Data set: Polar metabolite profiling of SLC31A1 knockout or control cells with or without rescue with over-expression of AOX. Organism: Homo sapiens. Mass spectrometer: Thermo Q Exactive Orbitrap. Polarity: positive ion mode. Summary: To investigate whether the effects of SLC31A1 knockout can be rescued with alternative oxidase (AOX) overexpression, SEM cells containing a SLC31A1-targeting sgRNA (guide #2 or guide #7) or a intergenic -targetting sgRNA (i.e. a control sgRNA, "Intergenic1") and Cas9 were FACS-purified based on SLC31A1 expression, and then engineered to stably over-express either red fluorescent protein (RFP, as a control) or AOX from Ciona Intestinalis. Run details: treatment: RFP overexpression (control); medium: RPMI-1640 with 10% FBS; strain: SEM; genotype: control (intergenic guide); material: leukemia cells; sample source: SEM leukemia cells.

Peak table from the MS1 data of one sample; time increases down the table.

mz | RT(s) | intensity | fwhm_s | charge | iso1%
400.855 | 1045 | 4.0e4 | 9 | - | -
300.897 | 1045 | 3.7e4 | 8 | - | -
196.980 | 1045 | 3.4e4 | 22 | - | -
237.993 | 1045 | 3.2e4 | 43 | - | -
202.922 | 1045 | 2.8e4 | 29 | - | -
462.857 | 1045 | 2.5e4 | 14 | - | -
146.926 | 1045 | 2.4e4 | 34 | - | -
226.937 | 1047 | 1.2e5 | 9 | - | -
218.949 | 1047 | 7.2e4 | 12 | - | -
396.846 | 1047 | 4.2e4 | 14 | - | -
204.923 | 1047 | 3.7e4 | 9 | - | -
322.878 | 1047 | 3.5e4 | 8 | - | -
464.843 | 1048 | 6.0e4 | 9 | - | -
398.871 | 1048 | 5.5e4 | 12 | - | -
570.808 | 1048 | 4.5e4 | 11 | - | -
462.819 | 1048 | 3.8e4 | 9 | - | -
240.931 | 1048 | 2.8e4 | 11 | - | -
191.164 | 1050 | 3.0e4 | 328 | - | -
163.133 | 1053 | 9.5e4 | 459 | - | -
331.001 | 1055 | 6.2e4 | 98 | - | -
484.894 | 1056 | 1.1e5 | 7 | - | -
89.107 | 1056 | 8.4e4 | 139 | - | -
206.943 | 1056 | 5.9e4 | 7 | - | -
129.139 | 1058 | 3.3e5 | 79 | 1 | 8
209.942 | 1060 | 1.3e5 | 16 | - | -
981.732 | 1060 | 1.1e5 | 7 | - | -
128.978 | 1060 | 7.8e4 | 7 | - | -
226.905 | 1062 | 1.7e5 | 16 | - | -
292.908 | 1062 | 1.6e5 | 10 | - | -
274.890 | 1063 | 2.4e5 | 7 | - | -
286.928 | 1063 | 1.5e5 | 10 | - | -
708.307 | 1065 | 2.9e5 | 22 | - | -
75.200 | 1065 | 1.6e5 | 25 | - | -
378.878 | 1065 | 1.4e5 | 19 | - | -
253.932 | 1065 | 1.3e5 | 13 | - | -
82.088 | 1065 | 1.2e5 | 25 | - | -
413.264 | 1066 | 2.5e5 | 25 | - | -
123.055 | 1066 | 2.5e5 | 18 | - | -
728.818 | 1066 | 2.1e5 | 15 | - | -
146.081 | 1066 | 1.6e5 | 108 | - | -
294.872 | 1066 | 1.5e5 | 10 | - | -
824.760 | 1068 | 3.6e5 | 15 | - | -
234.933 | 1068 | 3.4e5 | 32 | - | -
697.315 | 1068 | 3.1e5 | 22 | - | -
885.288 | 1068 | 2.9e5 | 15 | 2 | 155
104.992 | 1068 | 2.8e5 | 29 | - | -
991.253 | 1068 | 2.6e5 | 18 | - | -
717.326 | 1068 | 2.2e5 | 7 | - | -
747.826 | 1068 | 2.1e5 | 20 | - | -
719.299 | 1068 | 2.1e5 | 18 | - | -
927.283 | 1068 | 2.0e5 | 25 | - | -
438.831 | 1068 | 1.5e5 | 16 | - | -
91.420 | 1068 | 1.3e5 | 13 | - | -
168.888 | 1068 | 1.2e5 | 12 | - | -
315.936 | 1069 | 4.0e5 | 19 | - | -
170.950 | 1069 | 3.9e5 | 28 | - | -
908.741 | 1069 | 3.5e5 | 25 | - | -
770.305 | 1069 | 3.2e5 | 25 | 2 | 58
168.953 | 1069 | 3.2e5 | 28 | - | -
731.749 | 1069 | 3.0e5 | 15 | - | -
762.758 | 1069 | 2.8e5 | 22 | - | -
519.838 | 1069 | 2.7e5 | 26 | - | -
655.327 | 1069 | 2.6e5 | 15 | - | -
660.775 | 1069 | 2.5e5 | 20 | - | -
960.250 | 1069 | 2.3e5 | 22 | 2 | 92
919.734 | 1069 | 2.3e5 | 12 | - | -
677.305 | 1069 | 2.2e5 | 10 | - | -
689.767 | 1069 | 2.1e5 | 7 | - | -
941.711 | 1069 | 2.0e5 | 26 | - | -
128.926 | 1069 | 1.9e5 | 18 | - | -
82.089 | 1069 | 1.8e5 | 20 | - | -
73.196 | 1069 | 1.8e5 | 16 | - | -
100.752 | 1069 | 1.7e5 | 20 | - | -
921.708 | 1069 | 1.4e5 | 10 | - | -
72.081 | 1069 | 1.3e5 | 252 | - | -
332.868 | 1071 | 3.5e5 | 22 | - | -
572.849 | 1071 | 3.3e5 | 20 | - | -
976.659 | 1071 | 3.2e5 | 25 | - | -
845.267 | 1071 | 2.6e5 | 16 | - | -
168.940 | 1071 | 2.6e5 | 29 | - | -
70.315 | 1071 | 2.5e5 | 15 | - | -
846.738 | 1071 | 2.5e5 | 15 | - | -
843.293 | 1071 | 2.5e5 | 9 | - | -
792.287 | 1071 | 2.4e5 | 10 | - | -
994.697 | 1071 | 2.3e5 | 26 | - | -
784.734 | 1071 | 2.1e5 | 15 | - | -
77.642 | 1071 | 1.9e5 | 7 | - | -
88.978 | 1071 | 1.7e5 | 9 | - | -
86.974 | 1071 | 1.2e5 | 15 | - | -
70.753 | 1071 | 9.9e4 | 23 | - | -
292.876 | 1072 | 3.9e5 | 28 | - | -
812.299 | 1072 | 3.8e5 | 20 | - | -
889.739 | 1072 | 3.8e5 | 26 | - | -
888.733 | 1072 | 3.4e5 | 18 | - | -
793.759 | 1072 | 3.3e5 | 23 | - | -
217.104 | 1072 | 2.2e5 | 12 | - | -
568.840 | 1072 | 2.1e5 | 18 | - | -
248.931 | 1072 | 1.9e5 | 29 | - | -
980.261 | 1072 | 1.9e5 | 29 | 2 | 123
400.902 | 1072 | 1.6e5 | 19 | - | -
355.928 | 1072 | 1.6e5 | 20 | - | -
80.085 | 1072 | 1.4e5 | 25 | - | -
77.204 | 1072 | 1.1e5 | 28 | - | -
781.296 | 1074 | 3.5e5 | 25 | - | -
526.831 | 1074 | 3.2e5 | 22 | - | -
666.319 | 1074 | 2.8e5 | 23 | - | -
72.758 | 1074 | 2.7e5 | 26 | - | -
528.851 | 1074 | 2.6e5 | 28 | - | -
887.260 | 1074 | 2.6e5 | 12 | - | -
91.420 | 1074 | 1.6e5 | 16 | - | -
98.309 | 1074 | 1.5e5 | 19 | - | -
72.757 | 1074 | 1.5e5 | 31 | - | -
111.092 | 1075 | 3.9e5 | 104 | - | -
865.277 | 1075 | 3.8e5 | 19 | 2 | 63
991.755 | 1075 | 3.4e5 | 16 | - | -
823.290 | 1075 | 3.2e5 | 25 | 2 | 146
700.762 | 1075 | 3.1e5 | 23 | - | -
302.904 | 1075 | 3.0e5 | 37 | - | -
740.811 | 1075 | 2.8e5 | 20 | - | -
235.014 | 1075 | 2.8e5 | 31 | - | -
759.313 | 1075 | 2.5e5 | 9 | - | -
275.032 | 1075 | 2.5e5 | 20 | - | -
705.832 | 1075 | 2.4e5 | 26 | - | -
398.839 | 1075 | 2.4e5 | 26 | - | -
79.647 | 1075 | 2.3e5 | 25 | - | -
718.828 | 1075 | 2.3e5 | 29 | - | -
234.898 | 1075 | 2.0e5 | 32 | - | -
171.099 | 1075 | 1.9e5 | 16 | - | -
827.737 | 1075 | 1.8e5 | 10 | - | -
462.877 | 1077 | 3.9e5 | 19 | - | -
907.271 | 1077 | 3.0e5 | 26 | - | -
249.965 | 1077 | 3.0e5 | 28 | - | -
593.805 | 1077 | 2.9e5 | 18 | - | -
877.740 | 1077 | 2.9e5 | 6 | - | -
75.200 | 1077 | 2.4e5 | 20 | - | -
686.324 | 1077 | 2.4e5 | 19 | - | -
815.743 | 1077 | 2.1e5 | 26 | - | -
593.329 | 1077 | 2.1e5 | 15 | - | -
803.277 | 1077 | 2.0e5 | 9 | - | -
70.754 | 1077 | 2.0e5 | 28 | - | -
357.907 | 1077 | 1.6e5 | 6 | - | -
79.646 | 1077 | 1.5e5 | 20 | - | -
888.701 | 1077 | 1.3e5 | 13 | - | -
835.752 | 1078 | 3.9e5 | 18 | - | -
981.733 | 1078 | 3.4e5 | 15 | - | -
728.317 | 1078 | 3.3e5 | 20 | - | -
834.281 | 1078 | 3.1e5 | 15 | 2 | 81
783.771 | 1078 | 3.0e5 | 28 | - | -
949.260 | 1078 | 2.8e5 | 20 | - | -
938.274 | 1078 | 2.6e5 | 28 | - | -
317.915 | 1078 | 2.4e5 | 23 | - | -
510.850 | 1078 | 2.4e5 | 29 | - | -
918.263 | 1078 | 2.3e5 | 22 | - | -
532.833 | 1078 | 1.9e5 | 28 | - | -
85.219 | 1078 | 1.5e5 | 25 | - | -
84.531 | 1078 | 9.8e4 | 19 | - | -
234.820 | 1079 | 2.2e5 | 23 | - | -
765.733 | 1079 | 2.2e5 | 28 | - | -
708.807 | 1079 | 2.1e5 | 9 | - | -
253.931 | 1079 | 1.9e5 | 13 | - | -
743.755 | 1079 | 1.6e5 | 12 | - | -
88.112 | 1079 | 1.1e5 | 25 | - | -
644.336 | 1081 | 2.1e5 | 23 | - | -
408.868 | 1081 | 2.0e5 | 29 | - | -
717.327 | 1081 | 1.7e5 | 10 | - | -
77.642 | 1081 | 1.7e5 | 26 | - | -
226.905 | 1081 | 1.6e5 | 13 | - | -
124.087 | 1082 | 2.1e5 | 60 | - | -
128.930 | 1084 | 1.4e5 | 9 | - | -
128.981 | 1084 | 1.3e5 | 12 | - | -
908.778 | 1084 | 1.2e5 | 10 | - | -
316.905 | 1084 | 1.2e5 | 10 | - | -
90.091 | 1084 | 9.0e4 | 117 | - | -
123.055 | 1085 | 3.1e5 | 16 | - | -
100.112 | 1085 | 1.1e5 | 104 | - | -
165.087 | 1085 | 1.1e5 | 13 | - | -
273.168 | 1085 | 1.1e5 | 13 | - | -
73.196 | 1085 | 9.1e4 | 6 | - | -
75.055 | 1085 | 6.4e4 | 28 | - | -
84.963 | 1087 | 3.5e5 | 10 | - | -
209.942 | 1087 | 1.1e5 | 10 | - | -
420.331 | 1087 | 7.5e4 | 114 | - | -
140.972 | 1088 | 2.5e5 | 116 | - | -
484.895 | 1088 | 1.5e5 | 24 | - | -
830.777 | 1088 | 1.1e5 | 13 | - | -
89.107 | 1088 | 1.0e5 | 25 | - | -
693.810 | 1090 | 1.6e5 | 9 | - | -
861.773 | 1090 | 1.4e5 | 10 | - | -
194.118 | 1090 | 1.1e5 | 114 | - | -
146.081 | 1090 | 1.1e5 | 120 | - | -
102.128 | 1090 | 8.8e4 | 34 | - | -
206.943 | 1090 | 7.7e4 | 10 | - | -
652.764 | 1091 | 3.1e5 | 15 | - | -
180.964 | 1091 | 2.3e5 | 56 | - | -
900.763 | 1091 | 2.2e5 | 12 | - | -
984.743 | 1091 | 1.8e5 | 13 | - | -
872.763 | 1091 | 1.6e5 | 6 | - | -
780.706 | 1091 | 1.4e5 | 12 | - | -
726.785 | 1091 | 1.4e5 | 7 | - | -
903.767 | 1091 | 1.4e5 | 7 | - | -
746.795 | 1091 | 1.2e5 | 7 | - | -
608.776 | 1093 | 3.4e5 | 15 | - | -
754.777 | 1093 | 3.0e5 | 10 | - | -
714.762 | 1093 | 2.7e5 | 13 | - | -
674.741 | 1093 | 2.6e5 | 15 | - | -
816.781 | 1093 | 2.1e5 | 18 | - | -
838.758 | 1093 | 2.1e5 | 7 | - | -
820.727 | 1093 | 1.5e5 | 10 | - | -
714.734 | 1093 | 1.3e5 | 10 | - | -
420.318 | 1093 | 1.1e5 | 108 | - | -
171.138 | 1093 | 9.4e4 | 109 | - | -
945.755 | 1093 | 8.9e4 | 9 | - | -
374.865 | 1093 | 8.0e4 | 15 | - | -
420.853 | 1093 | 7.9e4 | 13 | - | -
610.771 | 1093 | 5.6e4 | 9 | - | -
608.802 | 1094 | 3.8e5 | 13 | - | -
546.804 | 1094 | 3.5e5 | 16 | - | -
732.799 | 1094 | 3.5e5 | 13 | - | -
123.055 | 1094 | 2.5e5 | 12 | - | -
922.746 | 1094 | 2.1e5 | 13 | - | -
736.745 | 1094 | 1.8e5 | 13 | - | -
776.759 | 1094 | 1.7e5 | 10 | - | -
146.931 | 1094 | 1.6e5 | 6 | - | -
167.082 | 1094 | 1.4e5 | 109 | - | -
860.741 | 1094 | 9.2e4 | 10 | - | -
148.060 | 1094 | 8.3e4 | 19 | - | -
807.761 | 1094 | 8.1e4 | 7 | - | -
743.790 | 1094 | 7.8e4 | 9 | - | -
777.791 | 1094 | 7.8e4 | 7 | - | -
313.143 | 1094 | 6.9e4 | 10 | - | -
141.139 | 1094 | 6.4e4 | 50 | - | -
144.920 | 1096 | 2.6e5 | 18 | - | -
436.839 | 1096 | 2.2e5 | 13 | - | -
710.816 | 1096 | 2.0e5 | 18 | - | -
626.835 | 1096 | 1.6e5 | 19 | - | -
944.722 | 1096 | 1.4e5 | 12 | - | -
125.071 | 1096 | 1.3e5 | 120 | - | -
798.743 | 1096 | 1.3e5 | 19 | - | -
199.181 | 1096 | 1.3e5 | 108 | - | -
758.722 | 1096 | 1.2e5 | 12 | - | -
504.811 | 1096 | 1.1e5 | 12 | - | -
374.891 | 1096 | 1.0e5 | 15 | - | -
916.735 | 1096 | 1.0e5 | 10 | - | -
144.973 | 1096 | 9.5e4 | 9 | - | -
332.894 | 1096 | 7.2e4 | 15 | - | -
135.102 | 1096 | 6.6e4 | 25 | - | -
398.871 | 1096 | 6.2e4 | 9 | - | -
482.856 | 1096 | 5.7e4 | 10 | - | -
144.915 | 1096 | 4.0e4 | 24 | - | -
330.876 | 1097 | 3.5e5 | 18 | - | -
144.933 | 1097 | 3.1e5 | 24 | - | -
128.993 | 1097 | 2.5e5 | 7 | - | -
664.793 | 1097 | 1.9e5 | 24 | - | -
748.768 | 1097 | 1.3e5 | 16 | - | -
195.123 | 1097 | 1.2e5 | 107 | - | -
854.733 | 1097 | 1.2e5 | 18 | - | -
814.718 | 1097 | 8.4e4 | 17 | - | -
938.720 | 1097 | 8.2e4 | 17 | - | -
796.680 | 1097 | 7.2e4 | 13 | - | -
157.134 | 1097 | 6.3e4 | 102 | - | -
203.223 | 1097 | 5.9e4 | 107 | - | -
518.786 | 1099 | 3.8e5 | 18 | - | -
602.794 | 1099 | 2.0e5 | 15 | - | -
730.737 | 1099 | 1.6e5 | 15 | - | -
832.754 | 1099 | 9.1e4 | 27 | - | -
112.039 | 1099 | 7.9e4 | 109 | - | -
270.900 | 1099 | 7.5e4 | 15 | - | -
792.734 | 1099 | 6.8e4 | 13 | - | -
419.859 | 1099 | 5.3e4 | 13 | - | -
129.102 | 1099 | 4.8e4 | 66 | - | -
456.811 | 1100 | 3.4e5 | 23 | - | -
518.812 | 1100 | 2.5e5 | 23 | - | -
291.887 | 1100 | 2.3e5 | 18 | - | -
646.755 | 1100 | 1.9e5 | 19 | - | -
708.753 | 1100 | 1.9e5 | 13 | - | -
624.772 | 1100 | 1.9e5 | 18 | - | -
562.774 | 1100 | 1.8e5 | 26 | - | -
668.738 | 1100 | 1.4e5 | 21 | - | -
690.715 | 1100 | 1.3e5 | 13 | - | -
480.791 | 1100 | 1.3e5 | 21 | - | -
336.871 | 1100 | 1.2e5 | 18 | - | -
624.746 | 1100 | 1.1e5 | 33 | - | -
226.911 | 1100 | 8.6e4 | 13 | - | -
158.165 | 1100 | 7.6e4 | 105 | - | -
560.827 | 1100 | 6.1e4 | 12 | - | -
858.679 | 1100 | 5.0e4 | 16 | - | -
452.321 | 1100 | 5.0e4 | 104 | - | -
234.077 | 1100 | 4.5e4 | 26 | - | -
504.837 | 1100 | 4.1e4 | 7 | - | -
774.696 | 1100 | 3.7e4 | 24 | - | -
179.064 | 1100 | 3.7e4 | 43 | - | -
496.830 | 1102 | 3.3e5 | 20 | - | -
123.055 | 1102 | 2.1e5 | 20 | - | -
414.819 | 1102 | 1.5e5 | 23 | - | -
290.910 | 1102 | 1.4e5 | 20 | - | -
770.751 | 1102 | 1.1e5 | 19 | - | -
746.712 | 1102 | 1.1e5 | 18 | - | -
346.849 | 1102 | 1.0e5 | 21 | - | -
752.714 | 1102 | 7.9e4 | 26 | - | -
452.814 | 1102 | 7.2e4 | 16 | - | -
520.785 | 1102 | 6.6e4 | 21 | - | -
458.809 | 1102 | 5.6e4 | 17 | - | -
474.847 | 1102 | 5.3e4 | 18 | - | -
348.867 | 1102 | 4.9e4 | 17 | - | -
728.763 | 1102 | 4.7e4 | 20 | - | -
558.828 | 1103 | 3.0e5 | 23 | - | -
540.795 | 1103 | 2.1e5 | 27 | - | -
580.811 | 1103 | 2.1e5 | 23 | - | -
686.770 | 1103 | 2.0e5 | 26 | - | -
412.846 | 1103 | 2.0e5 | 24 | - | -
600.731 | 1103 | 1.8e5 | 24 | - | -
284.876 | 1103 | 1.7e5 | 20 | - | -
534.761 | 1103 | 1.5e5 | 23 | - | -
327.007 | 1103 | 1.3e5 | 109 | - | -
724.728 | 1103 | 9.6e4 | 24 | - | -
196.938 | 1103 | 9.5e4 | 30 | - | -
786.726 | 1103 | 8.4e4 | 23 | - | -
147.168 | 1103 | 8.3e4 | 15 | - | -
144.918 | 1103 | 7.9e4 | 15 | - | -
706.690 | 1103 | 6.8e4 | 23 | - | -
144.138 | 1103 | 6.7e4 | 76 | - | -
213.160 | 1103 | 6.7e4 | 107 | - | -
498.829 | 1103 | 6.0e4 | 12 | - | -
640.721 | 1103 | 5.4e4 | 30 | - | -
130.159 | 1103 | 5.4e4 | 102 | - | -
576.802 | 1103 | 5.2e4 | 9 | - | -
79.990 | 1103 | 4.8e4 | 9 | - | -
368.818 | 1103 | 4.6e4 | 20 | - | -
137.071 | 1103 | 4.3e4 | 105 | - | -
436.826 | 1103 | 4.3e4 | 21 | - | -
246.882 | 1103 | 4.2e4 | 14 | - | -
149.060 | 1103 | 3.9e4 | 99 | - | -
144.909 | 1103 | 3.5e4 | 9 | - | -
390.865 | 1103 | 3.4e4 | 14 | - | -
242.884 | 1103 | 2.9e4 | 8 | - | -
144.940 | 1103 | 2.8e4 | 6 | - | -
434.829 | 1105 | 3.7e5 | 21 | - | -
328.865 | 1105 | 3.1e5 | 24 | - | -
512.804 | 1105 | 1.5e5 | 20 | - | -
574.803 | 1105 | 1.3e5 | 21 | - | -
680.762 | 1105 | 1.2e5 | 18 | - | -
428.820 | 1105 | 1.2e5 | 15 | - | -
618.764 | 1105 | 1.1e5 | 20 | - | -
662.730 | 1105 | 1.1e5 | 21 | - | -
556.765 | 1105 | 1.0e5 | 21 | - | -
640.747 | 1105 | 9.6e4 | 23 | - | -
430.792 | 1105 | 9.4e4 | 18 | - | -
352.845 | 1105 | 8.9e4 | 18 | - | -
684.707 | 1105 | 8.6e4 | 21 | - | -
112.112 | 1105 | 7.6e4 | 14 | - | -
870.708 | 1105 | 6.9e4 | 23 | - | -
520.811 | 1105 | 5.7e4 | 12 | - | -
414.846 | 1105 | 5.4e4 | 17 | - | -
488.759 | 1105 | 5.3e4 | 17 | - | -
830.691 | 1105 | 5.1e4 | 21 | - | -
160.060 | 1105 | 5.0e4 | 107 | - | -
330.864 | 1105 | 4.7e4 | 23 | - | -
78.957 | 1105 | 4.5e4 | 9 | - | -
802.701 | 1105 | 4.4e4 | 18 | - | -
144.946 | 1105 | 4.2e4 | 9 | - | -
550.760 | 1105 | 4.1e4 | 15 | - | -
446.767 | 1105 | 3.8e4 | 11 | - | -
784.664 | 1105 | 3.8e4 | 17 | - | -
790.673 | 1105 | 3.6e4 | 9 | - | -
172.116 | 1105 | 3.1e4 | 96 | - | -
202.892 | 1106 | 2.7e5 | 23 | - | -
144.923 | 1106 | 2.7e5 | 27 | - | -
366.820 | 1106 | 2.3e5 | 18 | - | -
472.785 | 1106 | 1.6e5 | 17 | - | -
324.829 | 1106 | 1.6e5 | 21 | - | -
240.886 | 1106 | 1.6e5 | 21 | - | -
404.776 | 1106 | 1.2e5 | 17 | - | -
702.745 | 1106 | 1.2e5 | 24 | - | -
596.786 | 1106 | 1.1e5 | 20 | - | -
344.839 | 1106 | 9.0e4 | 18 | - | -
144.982 | 1106 | 8.7e4 | 107 | - | -
496.766 | 1106 | 8.5e4 | 20 | - | -
764.743 | 1106 | 8.4e4 | 17 | - | -
696.736 | 1106 | 6.2e4 | 15 | - | -
700.682 | 1106 | 5.3e4 | 21 | - | -
744.736 | 1106 | 5.2e4 | 20 | - | -
612.755 | 1106 | 5.2e4 | 12 | - | -
163.075 | 1106 | 4.7e4 | 98 | - | -
742.764 | 1106 | 4.5e4 | 14 | - | -
808.710 | 1106 | 4.5e4 | 21 | - | -
656.721 | 1106 | 4.5e4 | 11 | - | -
113.071 | 1106 | 4.3e4 | 59 | - | -
166.097 | 1106 | 4.2e4 | 55 | - | -
228.232 | 1106 | 3.4e4 | 96 | - | -
251.000 | 1106 | 2.9e4 | 12 | - | -
160.097 | 1106 | 2.7e4 | 95 | - | -
494.768 | 1108 | 3.3e5 | 23 | - | -
338.805 | 1108 | 1.5e5 | 15 | - | -
444.769 | 1108 | 1.2e5 | 17 | - | -
390.800 | 1108 | 1.2e5 | 21 | - | -
164.898 | 1108 | 9.8e4 | 20 | - | -
578.749 | 1108 | 9.1e4 | 23 | - | -
678.700 | 1108 | 6.3e4 | 14 | - | -
429.238 | 1108 | 4.4e4 | 24 | - | -
86.060 | 1108 | 4.3e4 | 104 | - | -
